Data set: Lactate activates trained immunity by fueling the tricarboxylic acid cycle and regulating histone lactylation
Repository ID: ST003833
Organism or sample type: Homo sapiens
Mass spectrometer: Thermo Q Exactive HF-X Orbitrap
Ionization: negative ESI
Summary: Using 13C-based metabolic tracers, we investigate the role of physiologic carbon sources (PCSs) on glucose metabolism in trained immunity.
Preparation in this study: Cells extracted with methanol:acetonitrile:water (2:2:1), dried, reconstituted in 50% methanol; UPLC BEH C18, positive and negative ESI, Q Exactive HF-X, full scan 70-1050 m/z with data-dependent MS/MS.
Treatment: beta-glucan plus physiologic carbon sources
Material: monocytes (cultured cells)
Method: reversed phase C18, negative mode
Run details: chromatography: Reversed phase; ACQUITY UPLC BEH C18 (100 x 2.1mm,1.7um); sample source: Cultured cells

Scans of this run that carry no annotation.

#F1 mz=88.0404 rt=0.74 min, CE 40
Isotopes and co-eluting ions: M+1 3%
- BIG PEAKS (above 50% of base peak): 88.0404
- SMALL PEAKS (below 15%): 71.0139

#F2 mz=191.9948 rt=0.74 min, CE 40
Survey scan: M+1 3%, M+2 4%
- BIG PEAKS (above 50% of base peak): 124.0075
- SMALL PEAKS (below 15%): 79.9573

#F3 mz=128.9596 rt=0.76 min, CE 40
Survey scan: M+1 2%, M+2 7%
- BIG PEAKS (above 50% of base peak): 88.0403
- SMALL PEAKS (below 15%): 55.0593; 91.0921; 96.9425

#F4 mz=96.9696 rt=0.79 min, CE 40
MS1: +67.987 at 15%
- BIG PEAKS (above 50% of base peak): 78.9590
- SMALL PEAKS (below 15%): 96.9696

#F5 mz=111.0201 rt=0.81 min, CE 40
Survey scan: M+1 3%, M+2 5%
- BIG PEAKS (above 50% of base peak): 111.0201
- SMALL PEAKS (below 15%): 59.4364; 60.1715; 63.4828; 64.0775; 73.4915; 76.6383; 79.8537; 97.6052; 103.4322

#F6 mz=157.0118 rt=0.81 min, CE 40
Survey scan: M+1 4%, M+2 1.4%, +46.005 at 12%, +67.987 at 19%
- BIG PEAKS (above 50% of base peak): 89.0245

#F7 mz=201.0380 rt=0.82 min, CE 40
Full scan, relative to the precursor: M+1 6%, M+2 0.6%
- BIG PEAKS (above 50% of base peak): 89.0244
- SMALL PEAKS (below 15%): 201.0382

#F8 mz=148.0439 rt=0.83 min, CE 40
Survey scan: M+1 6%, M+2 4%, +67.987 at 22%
- BIG PEAKS (above 50% of base peak): 52.8682; 67.5020; 68.8640; 73.1242; 73.7984; 80.7882; 96.9172; 104.2855; 136.5913

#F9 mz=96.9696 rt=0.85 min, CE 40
- BIG PEAKS (above 50% of base peak): 78.9591
- SMALL PEAKS (below 15%): 96.9697

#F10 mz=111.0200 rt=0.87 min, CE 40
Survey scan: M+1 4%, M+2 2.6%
- BIG PEAKS (above 50% of base peak): 111.0201
- SMALL PEAKS (below 15%): 54.4549; 61.2104; 69.0553; 72.3266; 74.4168; 87.6567; 94.3113; 106.4286

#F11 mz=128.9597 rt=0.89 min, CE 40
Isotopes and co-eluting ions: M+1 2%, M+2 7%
- BIG PEAKS (above 50% of base peak): 55.0786; 84.9660; 88.0403; 113.4868

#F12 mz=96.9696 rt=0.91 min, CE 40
- BIG PEAKS (above 50% of base peak): 78.9591
- SMALL PEAKS (below 15%): 96.9696

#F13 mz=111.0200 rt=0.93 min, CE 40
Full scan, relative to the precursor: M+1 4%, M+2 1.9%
- BIG PEAKS (above 50% of base peak): 111.0201
- SMALL PEAKS (below 15%): 50.2964; 51.9712; 63.4072; 71.2844; 75.5503; 75.8447; 85.4536; 86.8603; 88.1224; 89.3897; 91.8046

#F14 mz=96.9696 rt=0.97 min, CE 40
- BIG PEAKS (above 50% of base peak): 78.9591
- SMALL PEAKS (below 15%): 96.9696

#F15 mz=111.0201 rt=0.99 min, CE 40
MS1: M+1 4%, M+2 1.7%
- BIG PEAKS (above 50% of base peak): 111.0201
- SMALL PEAKS (below 15%): 52.5168; 93.9233; 103.2074; 108.7333

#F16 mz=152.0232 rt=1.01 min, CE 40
- BIG PEAKS (above 50% of base peak): 109.0238; 152.0233
- MID-SIZE PEAKS (15-50%): 108.0204; 109.0176
- SMALL PEAKS (below 15%): 120.9352; 127.0286; 127.0345

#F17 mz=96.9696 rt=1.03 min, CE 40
- BIG PEAKS (above 50% of base peak): 78.9590
- SMALL PEAKS (below 15%): 96.9696

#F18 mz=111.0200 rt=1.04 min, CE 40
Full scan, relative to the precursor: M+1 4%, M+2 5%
- BIG PEAKS (above 50% of base peak): 111.0201
- SMALL PEAKS (below 15%): 92.8962

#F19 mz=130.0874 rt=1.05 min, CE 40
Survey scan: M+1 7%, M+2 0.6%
- BIG PEAKS (above 50% of base peak): 130.0875
- SMALL PEAKS (below 15%): 57.4784; 61.5496; 70.6949; 71.7707; 86.7743; 87.6030; 92.7384; 95.4029; 106.3921; 114.4878; 118.9666

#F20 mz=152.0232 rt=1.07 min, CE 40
- BIG PEAKS (above 50% of base peak): 109.0237; 152.0233
- MID-SIZE PEAKS (15-50%): 108.0204; 109.0175
- SMALL PEAKS (below 15%): 126.0310; 127.0284; 127.0343; 134.0190

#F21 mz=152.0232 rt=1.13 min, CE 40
- BIG PEAKS (above 50% of base peak): 109.0237; 152.0232
- MID-SIZE PEAKS (15-50%): 108.0204; 109.0175
- SMALL PEAKS (below 15%): 126.0310; 127.0280; 127.0343

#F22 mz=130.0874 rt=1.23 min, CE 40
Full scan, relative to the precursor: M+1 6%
- BIG PEAKS (above 50% of base peak): 130.0875
- SMALL PEAKS (below 15%): 51.0492

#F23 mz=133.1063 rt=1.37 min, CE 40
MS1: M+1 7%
- BIG PEAKS (above 50% of base peak): 133.1063
- MID-SIZE PEAKS (15-50%): 71.0140; 115.0037
- SMALL PEAKS (below 15%): 72.9930; 90.8827

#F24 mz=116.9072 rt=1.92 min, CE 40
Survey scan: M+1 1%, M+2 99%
- BIG PEAKS (above 50% of base peak): 116.9071
- MID-SIZE PEAKS (15-50%): 52.8678; 57.5795; 59.7714; 73.0294; 85.1562; 85.1920

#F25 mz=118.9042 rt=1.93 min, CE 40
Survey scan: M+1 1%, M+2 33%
- BIG PEAKS (above 50% of base peak): 118.9044
- MID-SIZE PEAKS (15-50%): 57.1872; 58.7667; 72.1246; 109.9532

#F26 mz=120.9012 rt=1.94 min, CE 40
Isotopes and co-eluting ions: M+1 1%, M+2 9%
- BIG PEAKS (above 50% of base peak): 94.0297; 120.9011
- MID-SIZE PEAKS (15-50%): 83.8733; 90.8730

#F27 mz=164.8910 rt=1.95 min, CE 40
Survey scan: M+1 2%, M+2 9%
- BIG PEAKS (above 50% of base peak): 120.9013
- MID-SIZE PEAKS (15-50%): 61.8797; 64.6500; 68.5165; 73.5967; 83.8905; 84.6858; 100.4727; 121.8248; 144.1611
- SMALL PEAKS (below 15%): 51.7758; 60.5388

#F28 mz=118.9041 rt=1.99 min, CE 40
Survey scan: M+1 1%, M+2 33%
- BIG PEAKS (above 50% of base peak): 118.9044
- MID-SIZE PEAKS (15-50%): 54.4730; 73.5761; 93.5612; 115.9393; 116.7934

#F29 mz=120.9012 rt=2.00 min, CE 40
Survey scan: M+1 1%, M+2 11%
- BIG PEAKS (above 50% of base peak): 53.8681; 94.0298; 101.4327; 109.3455; 120.9006

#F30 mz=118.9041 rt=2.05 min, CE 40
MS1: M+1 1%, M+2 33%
- BIG PEAKS (above 50% of base peak): 118.9044
- MID-SIZE PEAKS (15-50%): 52.0774; 72.9069; 92.0296

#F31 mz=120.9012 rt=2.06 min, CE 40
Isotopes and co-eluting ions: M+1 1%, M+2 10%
- BIG PEAKS (above 50% of base peak): 94.0298; 120.9013
- MID-SIZE PEAKS (15-50%): 73.0965; 73.9537; 74.1022

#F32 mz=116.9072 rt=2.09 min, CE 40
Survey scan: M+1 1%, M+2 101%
- BIG PEAKS (above 50% of base peak): 73.0297; 82.0743; 116.9074

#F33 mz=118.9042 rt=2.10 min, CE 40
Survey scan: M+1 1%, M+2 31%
- BIG PEAKS (above 50% of base peak): 59.0359; 75.0088; 77.0019; 91.9028; 118.9041

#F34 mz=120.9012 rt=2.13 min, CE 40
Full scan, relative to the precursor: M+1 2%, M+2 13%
- BIG PEAKS (above 50% of base peak): 51.8484; 51.9657; 59.6529; 63.4972; 74.7466; 81.4320; 83.4459; 85.2905; 94.0299; 108.6994; 110.7043; 111.4027

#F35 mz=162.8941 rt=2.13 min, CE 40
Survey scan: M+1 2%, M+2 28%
- BIG PEAKS (above 50% of base peak): 118.9045
- MID-SIZE PEAKS (15-50%): 162.8933

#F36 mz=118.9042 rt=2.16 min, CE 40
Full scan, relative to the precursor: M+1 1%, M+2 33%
- BIG PEAKS (above 50% of base peak): 54.2829; 61.8144; 75.0086; 87.6802; 98.2507; 118.9041

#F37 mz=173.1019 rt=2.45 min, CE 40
- BIG PEAKS (above 50% of base peak): 154.9475
- MID-SIZE PEAKS (15-50%): 156.0756; 173.1019
- SMALL PEAKS (below 15%): 74.0157; 76.9700; 155.9469

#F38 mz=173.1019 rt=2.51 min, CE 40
- BIG PEAKS (above 50% of base peak): 154.9475
- MID-SIZE PEAKS (15-50%): 156.0756; 173.1020
- SMALL PEAKS (below 15%): 74.0159; 76.9701; 155.9471

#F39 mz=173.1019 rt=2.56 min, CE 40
- BIG PEAKS (above 50% of base peak): 154.9476
- MID-SIZE PEAKS (15-50%): 156.0756
- SMALL PEAKS (below 15%): 74.0158; 76.9700; 155.9472; 173.1021

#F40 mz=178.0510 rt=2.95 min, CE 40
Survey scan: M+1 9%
- BIG PEAKS (above 50% of base peak): 134.0614; 178.0508
- SMALL PEAKS (below 15%): 53.3497; 58.3236; 68.6381; 69.6028; 71.3507; 86.4033; 90.2771; 91.4182; 95.5909; 99.3453; 132.2648; 143.4653

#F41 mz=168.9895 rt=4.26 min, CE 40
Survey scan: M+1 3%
- BIG PEAKS (above 50% of base peak): 168.9895
- SMALL PEAKS (below 15%): 103.9314; 106.9117; 122.1052

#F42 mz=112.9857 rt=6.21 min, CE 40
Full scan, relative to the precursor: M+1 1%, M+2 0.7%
- BIG PEAKS (above 50% of base peak): 68.9957

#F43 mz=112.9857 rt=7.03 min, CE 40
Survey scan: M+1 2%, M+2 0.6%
- BIG PEAKS (above 50% of base peak): 68.9957

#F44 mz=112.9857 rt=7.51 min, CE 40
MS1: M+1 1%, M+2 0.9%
- BIG PEAKS (above 50% of base peak): 68.9957

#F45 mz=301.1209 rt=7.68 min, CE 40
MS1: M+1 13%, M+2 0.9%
- BIG PEAKS (above 50% of base peak): 78.9590
- MID-SIZE PEAKS (15-50%): 301.1209

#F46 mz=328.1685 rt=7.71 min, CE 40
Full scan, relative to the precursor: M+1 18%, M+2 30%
- BIG PEAKS (above 50% of base peak): 57.9249; 204.8488; 208.9742; 303.8006

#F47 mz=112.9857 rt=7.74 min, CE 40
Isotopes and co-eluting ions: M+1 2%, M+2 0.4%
- BIG PEAKS (above 50% of base peak): 68.9957

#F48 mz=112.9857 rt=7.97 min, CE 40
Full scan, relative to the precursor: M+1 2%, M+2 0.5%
- BIG PEAKS (above 50% of base peak): 68.9957

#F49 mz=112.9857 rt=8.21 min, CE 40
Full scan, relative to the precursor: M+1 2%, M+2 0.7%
- BIG PEAKS (above 50% of base peak): 68.9957
- SMALL PEAKS (below 15%): 112.9859

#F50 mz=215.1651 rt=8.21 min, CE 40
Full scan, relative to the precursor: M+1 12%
- BIG PEAKS (above 50% of base peak): 59.0138
- MID-SIZE PEAKS (15-50%): 215.1653
- SMALL PEAKS (below 15%): 57.2891; 63.9692; 75.8190; 96.3410; 104.5441; 112.5032; 124.4768; 199.3587

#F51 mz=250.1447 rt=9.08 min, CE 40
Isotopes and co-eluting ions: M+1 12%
- BIG PEAKS (above 50% of base peak): 250.1447
- SMALL PEAKS (below 15%): 51.3832; 70.3055; 70.6922; 70.8656; 90.6742; 120.2772; 134.2228; 184.3173; 204.7012

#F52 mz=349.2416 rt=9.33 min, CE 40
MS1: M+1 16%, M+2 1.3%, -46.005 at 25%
- BIG PEAKS (above 50% of base peak): 53.2793; 53.6002; 54.3242; 65.0794; 70.3308; 85.6356; 108.4720; 114.6172; 151.0038; 218.9216

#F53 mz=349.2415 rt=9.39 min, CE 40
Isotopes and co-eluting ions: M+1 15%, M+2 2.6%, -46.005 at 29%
- BIG PEAKS (above 50% of base peak): 57.3705; 62.1345; 71.1079; 75.3023; 94.4438; 98.7301; 102.8199; 105.0052; 121.8250; 155.8514; 303.7981
- MID-SIZE PEAKS (15-50%): 58.7356

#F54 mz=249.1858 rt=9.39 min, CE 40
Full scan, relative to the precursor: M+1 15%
- BIG PEAKS (above 50% of base peak): 249.1859
- SMALL PEAKS (below 15%): 59.0137; 73.9379; 112.9858; 177.1649; 189.0233; 205.1959; 206.9260; 212.2684

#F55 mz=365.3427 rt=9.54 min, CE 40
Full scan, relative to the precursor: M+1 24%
- BIG PEAKS (above 50% of base peak): 365.3428
- SMALL PEAKS (below 15%): 249.9463; 282.0811

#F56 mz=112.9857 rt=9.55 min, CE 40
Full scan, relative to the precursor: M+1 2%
- BIG PEAKS (above 50% of base peak): 68.9957
- SMALL PEAKS (below 15%): 112.9860

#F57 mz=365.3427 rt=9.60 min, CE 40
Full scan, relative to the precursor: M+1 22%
- BIG PEAKS (above 50% of base peak): 365.3428
- SMALL PEAKS (below 15%): 303.7957

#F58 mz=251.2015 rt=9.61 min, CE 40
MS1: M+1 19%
- BIG PEAKS (above 50% of base peak): 251.2015
- SMALL PEAKS (below 15%): 56.0869; 59.0136; 123.8574; 154.9778

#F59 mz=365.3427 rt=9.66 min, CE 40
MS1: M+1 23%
- BIG PEAKS (above 50% of base peak): 365.3427
- SMALL PEAKS (below 15%): 91.3362; 303.8029

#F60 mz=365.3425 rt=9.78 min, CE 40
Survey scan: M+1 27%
- BIG PEAKS (above 50% of base peak): 365.3427
- SMALL PEAKS (below 15%): 208.9774; 260.9467; 303.7935

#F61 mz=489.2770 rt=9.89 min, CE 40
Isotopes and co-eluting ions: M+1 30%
- BIG PEAKS (above 50% of base peak): 283.1104
- SMALL PEAKS (below 15%): 267.0788; 268.0864; 300.0766

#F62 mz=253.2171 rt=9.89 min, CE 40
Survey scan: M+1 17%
- BIG PEAKS (above 50% of base peak): 253.2173
- SMALL PEAKS (below 15%): 253.1863; 253.2418; 253.2482

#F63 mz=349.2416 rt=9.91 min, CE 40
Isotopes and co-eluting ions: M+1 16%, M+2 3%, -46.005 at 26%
- BIG PEAKS (above 50% of base peak): 66.0120; 75.0123; 97.0395; 309.9016

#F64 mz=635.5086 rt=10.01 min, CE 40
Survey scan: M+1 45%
- BIG PEAKS (above 50% of base peak): 303.2332
- SMALL PEAKS (below 15%): 59.0138; 259.2428

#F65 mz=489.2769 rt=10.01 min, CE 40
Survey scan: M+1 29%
- BIG PEAKS (above 50% of base peak): 283.1105
- SMALL PEAKS (below 15%): 267.0789; 300.0773; 489.2767

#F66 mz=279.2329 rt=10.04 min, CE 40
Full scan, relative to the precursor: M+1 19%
- BIG PEAKS (above 50% of base peak): 279.2329
- SMALL PEAKS (below 15%): 279.1971; 279.2608; 279.2691

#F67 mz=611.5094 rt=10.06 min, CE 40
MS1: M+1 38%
- BIG PEAKS (above 50% of base peak): 279.2329

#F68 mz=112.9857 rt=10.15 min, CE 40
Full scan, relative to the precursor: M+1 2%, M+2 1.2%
- BIG PEAKS (above 50% of base peak): 68.9957

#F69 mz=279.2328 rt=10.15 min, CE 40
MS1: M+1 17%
- BIG PEAKS (above 50% of base peak): 279.2330
- SMALL PEAKS (below 15%): 261.2220

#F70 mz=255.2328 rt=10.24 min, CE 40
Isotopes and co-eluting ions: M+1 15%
- BIG PEAKS (above 50% of base peak): 255.2330
- SMALL PEAKS (below 15%): 63.8089

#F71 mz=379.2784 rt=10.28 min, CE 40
- BIG PEAKS (above 50% of base peak): 53.9633; 56.0081; 81.0058; 84.0162; 91.0127; 216.2396; 367.4142

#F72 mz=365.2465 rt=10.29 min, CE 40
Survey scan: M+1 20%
- BIG PEAKS (above 50% of base peak): 208.9737; 239.1435; 303.7951
- MID-SIZE PEAKS (15-50%): 67.9249

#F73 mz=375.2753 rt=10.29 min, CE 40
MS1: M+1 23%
- BIG PEAKS (above 50% of base peak): 53.3834; 63.0258; 64.7359; 69.7701; 78.5952; 108.6329; 114.1987; 191.4135; 286.7398; 369.4688

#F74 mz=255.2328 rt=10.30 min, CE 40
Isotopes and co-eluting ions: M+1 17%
- BIG PEAKS (above 50% of base peak): 255.2330
- SMALL PEAKS (below 15%): 63.8088
